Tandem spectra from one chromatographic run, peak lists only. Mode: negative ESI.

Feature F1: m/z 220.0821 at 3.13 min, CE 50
203.0869   78; 202.0788   100; 201.0721   22; 61.9885   12

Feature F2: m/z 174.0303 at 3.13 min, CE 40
174.0306   22; 155.9476   11; 116.0717   100; 61.9883   28; 55.0412   6

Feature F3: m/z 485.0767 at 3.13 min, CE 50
203.0871   82; 202.0788   100; 201.0715   39; 192.8739   3; 176.1060   3; 108.9153   3; 69.0929   3; 61.9883   4; 59.0140   11

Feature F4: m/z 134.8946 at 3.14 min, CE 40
134.8948   100; 108.0402   1; 108.0316   4; 99.9259   5; 93.0207   3; 92.0256   2; 66.0098   9; 65.0147   1; 55.9352   1

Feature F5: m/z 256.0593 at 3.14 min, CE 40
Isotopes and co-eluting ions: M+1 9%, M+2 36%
203.0873   84; 202.1028   5; 202.0788   100; 201.0716   30; 117.0754   13; 116.0720   23

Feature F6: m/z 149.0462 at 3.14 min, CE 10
149.0470   100; 64.0287   8; 63.9927   27; 61.9885   30; 59.0140   9; 53.0025   7

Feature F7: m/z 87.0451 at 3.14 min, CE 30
87.0454   100; 64.6727   64; 50.7034   70

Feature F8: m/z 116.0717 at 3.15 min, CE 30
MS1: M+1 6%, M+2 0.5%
116.1053   1; 116.0933   1; 116.0718   100; 116.0502   1; 116.0443   1

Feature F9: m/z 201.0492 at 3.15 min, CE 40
159.0156   4; 157.0360   5; 61.9885   55; 59.0140   100

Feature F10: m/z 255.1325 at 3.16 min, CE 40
255.1339   3; 203.0873   71; 202.0788   100; 201.0714   32; 154.9474   5; 116.0719   49

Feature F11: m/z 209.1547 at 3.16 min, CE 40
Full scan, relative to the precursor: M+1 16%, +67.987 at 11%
209.1547   32; 203.0870   71; 202.0788   100; 201.0709   28; 137.0575   3; 124.0077   5; 121.0297   18; 120.0214   3

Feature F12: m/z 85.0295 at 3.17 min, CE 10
85.0296   100; 57.9934   50

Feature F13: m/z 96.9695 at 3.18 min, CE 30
96.9697   81; 78.9591   100

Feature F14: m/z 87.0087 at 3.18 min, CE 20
69.0346   100

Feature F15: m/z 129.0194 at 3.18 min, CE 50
115.8147   93; 52.3993   100

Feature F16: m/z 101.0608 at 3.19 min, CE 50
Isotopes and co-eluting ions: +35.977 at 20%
101.0609   100; 90.7405   18; 53.2886   15

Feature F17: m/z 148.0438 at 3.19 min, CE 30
96.9817   21; 93.0336   27; 62.9856   79; 61.9884   100

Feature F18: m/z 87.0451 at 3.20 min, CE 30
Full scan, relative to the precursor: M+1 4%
71.0141   100; 59.4819   23

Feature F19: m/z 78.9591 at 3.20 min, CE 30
78.9592   100; 74.8759   37; 61.4265   36

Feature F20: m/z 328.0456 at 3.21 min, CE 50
203.0872   74; 202.0788   100; 201.0723   24; 134.0478   10; 102.8926   3; 78.9592   3; 62.9123   3

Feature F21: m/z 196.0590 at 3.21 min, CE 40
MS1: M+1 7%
196.0601   3; 114.0562   100; 59.0139   5

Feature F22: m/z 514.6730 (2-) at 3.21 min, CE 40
203.0869   83; 202.9798   5; 202.1026   5; 202.0788   100; 201.0711   29; 158.9259   6; 134.0472   22; 96.9705   3; 78.9591   46; 60.5063   4

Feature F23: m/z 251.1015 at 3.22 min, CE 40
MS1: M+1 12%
251.1007   9; 203.0870   21; 202.0788   31; 201.0715   8; 114.0561   100; 84.9906   8

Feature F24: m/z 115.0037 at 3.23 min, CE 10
115.0932   1; 115.0597   100; 115.0387   1; 115.0320   1; 115.0206   1; 114.9349   2; 114.9204   1; 114.0564   1

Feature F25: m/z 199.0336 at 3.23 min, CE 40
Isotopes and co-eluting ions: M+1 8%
155.0835   7; 114.0563   2; 88.0406   3; 61.9884   100

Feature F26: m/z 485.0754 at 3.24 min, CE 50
447.9948   4; 422.7612   4; 203.0871   85; 202.0788   100; 201.0721   26; 120.9833   4; 61.9882   8; 59.0141   6

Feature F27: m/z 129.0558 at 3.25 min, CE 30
129.0557   100; 85.0295   29

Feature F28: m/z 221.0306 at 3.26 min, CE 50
221.0310   5; 203.0873   74; 202.0788   100; 201.0715   23; 178.9845   8; 139.1554   3; 106.0534   4; 59.0140   8

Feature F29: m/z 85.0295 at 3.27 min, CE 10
85.0297   100; 57.9935   43

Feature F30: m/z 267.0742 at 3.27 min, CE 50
203.0869   77; 202.0788   100; 201.0712   28; 126.1572   4; 114.0560   31

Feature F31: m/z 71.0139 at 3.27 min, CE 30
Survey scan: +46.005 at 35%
71.0139   100; 51.1132   16

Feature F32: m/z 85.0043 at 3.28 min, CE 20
66.2564   95; 64.2193   100; 60.4044   97

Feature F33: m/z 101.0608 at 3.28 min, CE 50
101.0611   44; 100.9460   100; 100.9336   55; 100.9263   17; 99.9259   21

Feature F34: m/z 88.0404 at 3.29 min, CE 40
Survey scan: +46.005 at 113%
88.0404   100; 76.4465   4

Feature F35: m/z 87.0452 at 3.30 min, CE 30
87.0452   100; 87.0090   50

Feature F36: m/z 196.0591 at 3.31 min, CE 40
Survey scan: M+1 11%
196.0595   2; 114.0561   100; 59.0139   4

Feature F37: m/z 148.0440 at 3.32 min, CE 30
62.9926   25; 62.9855   90; 61.9885   100

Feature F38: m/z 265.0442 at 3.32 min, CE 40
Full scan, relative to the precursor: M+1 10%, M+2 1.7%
265.0439   3; 203.0869   4; 202.0788   5; 180.0666   4; 61.9884   100

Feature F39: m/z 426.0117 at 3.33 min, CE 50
418.4005   3; 371.0352   3; 344.0610   3; 262.0078   3; 203.0873   76; 202.0788   100; 202.0524   6; 201.0712   33; 130.8337   3; 61.9878   3

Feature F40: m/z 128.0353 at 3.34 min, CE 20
128.0354   100; 54.9629   1

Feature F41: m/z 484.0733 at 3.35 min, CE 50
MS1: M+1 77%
427.0883   12; 203.0869   88; 202.1029   5; 202.0788   100; 202.0494   11; 201.0714   27; 107.0504   4; 106.0431   4; 61.9886   4; 59.0142   5

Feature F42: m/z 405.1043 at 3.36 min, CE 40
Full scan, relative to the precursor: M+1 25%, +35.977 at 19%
405.1076   35; 220.0608   8; 203.0880   8; 202.0788   10; 202.0502   100; 201.0725   2; 107.0511   28; 106.0432   18; 72.0097   7

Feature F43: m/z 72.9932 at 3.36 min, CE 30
72.9931   100; 51.6332   7

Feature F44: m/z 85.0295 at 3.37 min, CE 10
85.0294   100; 57.9934   35

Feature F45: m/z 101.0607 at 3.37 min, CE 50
101.0610   100; 59.0137   23

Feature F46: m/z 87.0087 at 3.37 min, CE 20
87.0089   100; 58.0719   21

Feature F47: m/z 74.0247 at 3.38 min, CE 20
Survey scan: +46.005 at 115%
74.0248   100; 57.2504   2

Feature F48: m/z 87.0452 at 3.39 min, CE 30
87.0454   100; 53.4121   25

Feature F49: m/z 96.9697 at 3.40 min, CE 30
78.9659   54; 78.9594   100

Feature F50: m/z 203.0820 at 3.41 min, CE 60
201.0719   30; 172.1321   5; 143.8383   6; 85.9716   5; 61.9886   34; 59.0139   100

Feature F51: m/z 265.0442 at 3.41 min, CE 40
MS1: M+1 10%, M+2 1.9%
265.0417   2; 203.0872   25; 202.0788   31; 201.0714   10; 180.0673   5; 96.9602   6; 61.9884   100

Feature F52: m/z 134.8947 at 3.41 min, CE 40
134.8948   100; 108.0318   1; 99.9258   5; 93.0206   1; 66.0098   2

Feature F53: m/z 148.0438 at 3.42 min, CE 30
62.9853   61; 61.9886   100

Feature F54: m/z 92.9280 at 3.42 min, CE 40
92.9280   100; 66.0098   10; 65.9983   2; 65.0145   26; 64.0067   3

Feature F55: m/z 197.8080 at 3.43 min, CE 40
197.8081   71; 162.8392   100; 160.8422   36

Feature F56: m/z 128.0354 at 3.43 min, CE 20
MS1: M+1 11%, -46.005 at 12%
128.0355   100; 84.0456   1

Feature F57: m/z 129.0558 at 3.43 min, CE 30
129.0558   86; 85.0295   100

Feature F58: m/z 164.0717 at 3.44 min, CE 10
164.0719   100; 147.0448   34

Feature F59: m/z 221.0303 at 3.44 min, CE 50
203.0867   76; 202.0788   100; 201.0718   25; 178.9832   5; 178.8586   7; 162.8641   19; 118.9810   4; 94.9808   6; 76.9701   5; 59.0140   6

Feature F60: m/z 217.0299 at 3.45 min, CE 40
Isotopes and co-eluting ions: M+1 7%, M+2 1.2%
203.0869   73; 202.0788   100; 201.0718   29; 174.9914   4; 151.9243   4; 118.0122   4; 59.0141   14

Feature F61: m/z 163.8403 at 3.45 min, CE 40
163.8403   100; 147.0457   1; 72.0092   1

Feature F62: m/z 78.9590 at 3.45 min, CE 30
79.0175   32; 78.9590   100; 78.9515   13; 78.9191   5

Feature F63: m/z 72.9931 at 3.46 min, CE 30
73.0295   100; 72.9933   45; 72.9436   10

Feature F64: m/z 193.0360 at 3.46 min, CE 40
92.1684   87; 76.9155   93; 76.9091   83; 70.3774   100; 57.8908   93

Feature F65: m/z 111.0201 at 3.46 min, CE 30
111.0298   23; 111.0201   100; 111.0108   18; 110.8993   57

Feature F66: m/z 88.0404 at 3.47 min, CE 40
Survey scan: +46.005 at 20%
88.0404   100; 85.0319   9

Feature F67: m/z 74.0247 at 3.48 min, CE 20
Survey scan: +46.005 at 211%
74.0247   100; 72.0568   4; 57.1652   3

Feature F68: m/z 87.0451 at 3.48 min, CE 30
87.0450   100; 82.3442   19; 79.3775   18; 58.7231   18

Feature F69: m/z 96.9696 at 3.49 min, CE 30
96.9694   75; 78.9590   100; 71.0748   4

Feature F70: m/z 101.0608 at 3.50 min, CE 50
101.0609   100; 57.0349   99

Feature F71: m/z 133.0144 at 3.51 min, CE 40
133.0144   83; 115.0035   100

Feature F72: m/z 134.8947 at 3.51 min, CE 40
134.8945   100; 108.0317   1; 99.9258   4; 93.0207   1; 92.0254   3; 66.0098   1

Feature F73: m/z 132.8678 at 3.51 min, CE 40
132.8679   100; 115.0035   1

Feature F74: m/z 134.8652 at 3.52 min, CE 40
134.8656   100; 108.0317   1; 99.9258   7; 93.0207   1; 92.0254   4; 66.0098   2

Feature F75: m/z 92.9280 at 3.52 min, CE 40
92.9280   100; 66.0098   3; 65.0145   9

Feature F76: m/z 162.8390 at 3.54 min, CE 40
162.8405   100; 135.0430   1; 119.0509   1; 118.9929   5

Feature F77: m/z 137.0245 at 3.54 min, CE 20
137.0246   100; 93.0348   83

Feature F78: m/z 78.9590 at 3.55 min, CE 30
78.9591   100; 63.9625   3

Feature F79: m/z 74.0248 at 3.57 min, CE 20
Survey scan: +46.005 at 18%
74.0248   100

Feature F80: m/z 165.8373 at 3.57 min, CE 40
165.8374   100; 79.9575   2

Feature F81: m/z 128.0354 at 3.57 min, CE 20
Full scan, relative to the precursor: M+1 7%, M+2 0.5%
128.0354   100; 84.0457   1

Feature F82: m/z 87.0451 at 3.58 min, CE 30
87.0453   100; 68.0364   9; 56.4793   8

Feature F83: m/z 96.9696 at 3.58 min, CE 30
96.9697   63; 78.9591   100

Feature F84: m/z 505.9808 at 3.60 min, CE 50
470.0865   5; 378.8546   4; 295.8701   3; 230.0249   3; 203.0872   70; 203.0511   4; 202.0788   100; 201.0717   28; 168.9815   4

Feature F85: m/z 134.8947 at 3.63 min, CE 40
134.8947   100; 99.9258   4; 92.0255   1

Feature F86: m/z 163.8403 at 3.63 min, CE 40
163.8403   100; 147.0451   7; 140.0757   1; 72.0091   4; 63.0647   1

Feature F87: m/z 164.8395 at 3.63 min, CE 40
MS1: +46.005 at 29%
164.8386   100; 148.0484   2; 121.0294   5

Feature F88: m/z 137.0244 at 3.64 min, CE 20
136.9349   1; 136.9197   1; 136.8918   100; 136.8632   3

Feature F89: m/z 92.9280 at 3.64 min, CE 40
92.9280   100; 73.9798   1; 66.0098   7; 65.9987   1; 65.0681   1; 65.0145   19; 64.0067   2

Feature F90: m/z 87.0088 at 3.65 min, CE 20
87.0088   100; 59.0139   4

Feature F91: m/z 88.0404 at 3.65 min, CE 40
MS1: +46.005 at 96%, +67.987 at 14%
88.0405   100; 76.5243   2

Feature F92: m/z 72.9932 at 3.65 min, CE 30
72.9932   100; 57.0831   6

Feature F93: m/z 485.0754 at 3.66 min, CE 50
348.0402   4; 215.1902   3; 203.0875   82; 202.0788   100; 201.0720   29; 175.0904   5; 76.9654   3

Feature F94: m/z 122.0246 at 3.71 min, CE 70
122.0248   100; 115.8873   64; 66.0100   75

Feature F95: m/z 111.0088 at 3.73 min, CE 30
111.0093   100; 68.0143   36

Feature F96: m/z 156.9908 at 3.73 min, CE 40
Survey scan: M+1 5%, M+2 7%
59.0139   100

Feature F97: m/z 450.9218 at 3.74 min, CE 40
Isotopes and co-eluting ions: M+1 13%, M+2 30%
203.0871   12; 202.0788   15; 201.0708   5; 156.9908   53; 59.0138   100

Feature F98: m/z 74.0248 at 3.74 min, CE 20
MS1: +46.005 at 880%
74.0248   100

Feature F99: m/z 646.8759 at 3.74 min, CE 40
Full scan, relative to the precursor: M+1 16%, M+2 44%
352.9470   5; 254.9677   10; 203.0874   12; 202.0788   18; 201.0725   5; 156.9909   86; 59.0139   100

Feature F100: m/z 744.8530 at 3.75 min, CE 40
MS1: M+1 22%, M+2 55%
352.9449   16; 254.9679   15; 203.0871   10; 202.0788   12; 201.0717   4; 156.9909   86; 59.0139   100

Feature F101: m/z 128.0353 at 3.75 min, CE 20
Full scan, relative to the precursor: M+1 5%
128.0354   100; 84.0455   1

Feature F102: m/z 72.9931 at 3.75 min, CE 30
72.9932   100; 50.7314   10

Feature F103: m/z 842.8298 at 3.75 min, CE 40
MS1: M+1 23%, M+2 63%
450.9210   5; 352.9450   29; 254.9684   16; 203.0873   12; 202.0788   13; 201.0718   4; 156.9910   92; 59.0139   100

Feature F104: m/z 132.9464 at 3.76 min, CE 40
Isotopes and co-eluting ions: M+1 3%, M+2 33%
132.9473   6; 87.0457   4; 66.0099   4; 59.0139   100

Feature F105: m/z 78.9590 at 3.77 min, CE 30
78.9592   100; 59.6224   22

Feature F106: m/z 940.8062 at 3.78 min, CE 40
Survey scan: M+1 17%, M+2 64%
450.9207   10; 352.9453   36; 254.9684   12; 203.0869   27; 202.0788   33; 201.0713   10; 156.9910   86; 59.0139   100

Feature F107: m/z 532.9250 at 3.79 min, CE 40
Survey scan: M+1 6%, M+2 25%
238.9946   9; 203.0869   44; 202.0788   47; 201.0714   17; 156.9910   15; 141.0170   78; 61.8997   2; 59.0139   100

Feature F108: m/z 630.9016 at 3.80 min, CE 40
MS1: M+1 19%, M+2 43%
442.0219   2; 336.9713   4; 278.6992   2; 238.9946   14; 203.0869   40; 202.0788   50; 201.0724   15; 156.9910   28; 141.0171   81; 59.0139   100

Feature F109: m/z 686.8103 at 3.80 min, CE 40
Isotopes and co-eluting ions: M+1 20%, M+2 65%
490.8573   4; 392.8801   57; 294.9033   24; 203.0867   23; 202.0788   28; 201.0711   8; 156.9909   44; 59.0139   100

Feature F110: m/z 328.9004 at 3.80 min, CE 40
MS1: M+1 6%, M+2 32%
239.7870   4; 203.0871   82; 202.0788   100; 201.0717   29; 156.9916   7; 136.8705   4; 132.9464   78; 59.0139   52

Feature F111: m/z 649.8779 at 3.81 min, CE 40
354.9446   3; 256.9679   3; 254.9677   3; 203.0869   41; 202.0788   53; 201.0711   15; 158.9886   25; 156.9909   52; 61.0183   3; 59.0138   100

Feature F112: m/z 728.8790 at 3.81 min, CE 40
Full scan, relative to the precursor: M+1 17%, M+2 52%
336.9710   15; 254.9690   3; 238.9940   19; 203.0868   51; 202.0788   55; 201.0710   16; 176.2180   2; 156.9909   32; 141.0171   84; 59.0139   100

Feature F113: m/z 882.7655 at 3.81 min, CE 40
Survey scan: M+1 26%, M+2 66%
588.8408   8; 490.8569   54; 490.7675   3; 392.8801   61; 294.9034   24; 203.0868   30; 202.0788   37; 201.0711   9; 156.9909   56; 59.0139   100

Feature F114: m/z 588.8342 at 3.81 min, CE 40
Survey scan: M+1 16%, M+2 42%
392.8787   17; 294.9033   38; 203.0872   30; 202.0788   41; 201.0719   11; 156.9910   48; 59.0139   100

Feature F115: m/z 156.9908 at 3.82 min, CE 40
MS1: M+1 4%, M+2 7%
59.0139   100

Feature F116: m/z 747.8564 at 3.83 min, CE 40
354.9446   10; 352.9443   4; 256.9662   6; 254.9682   5; 203.0865   53; 202.0788   63; 201.0714   17; 158.9888   24; 156.9909   64; 59.0138   100

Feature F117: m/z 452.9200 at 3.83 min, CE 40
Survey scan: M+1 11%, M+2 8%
203.0866   80; 202.0788   99; 201.0719   23; 159.9653   7; 158.9895   10; 157.9937   19; 156.9905   29; 61.9883   20; 60.0172   27; 59.0139   100

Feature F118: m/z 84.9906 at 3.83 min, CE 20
82.3681   100; 74.0485   100; 62.2202   86; 53.6878   87

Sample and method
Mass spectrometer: Thermo Orbitrap Exploris 120
Preparation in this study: Cells extracted with cold 80% methanol, sonicated, dried and reconstituted. HILIC (Z-HILIC) LC with Orbitrap Exploris 120, negative ESI, full scan m/z 70-1050 at 120000 resolution, data-dependent MS2.
Run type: pooled QC
This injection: material: Tumor cells; chromatography: HILIC; Atlantis Premier BEH Z-HILIC Column (2.1 × 100 mm, 1.7 μm)
Data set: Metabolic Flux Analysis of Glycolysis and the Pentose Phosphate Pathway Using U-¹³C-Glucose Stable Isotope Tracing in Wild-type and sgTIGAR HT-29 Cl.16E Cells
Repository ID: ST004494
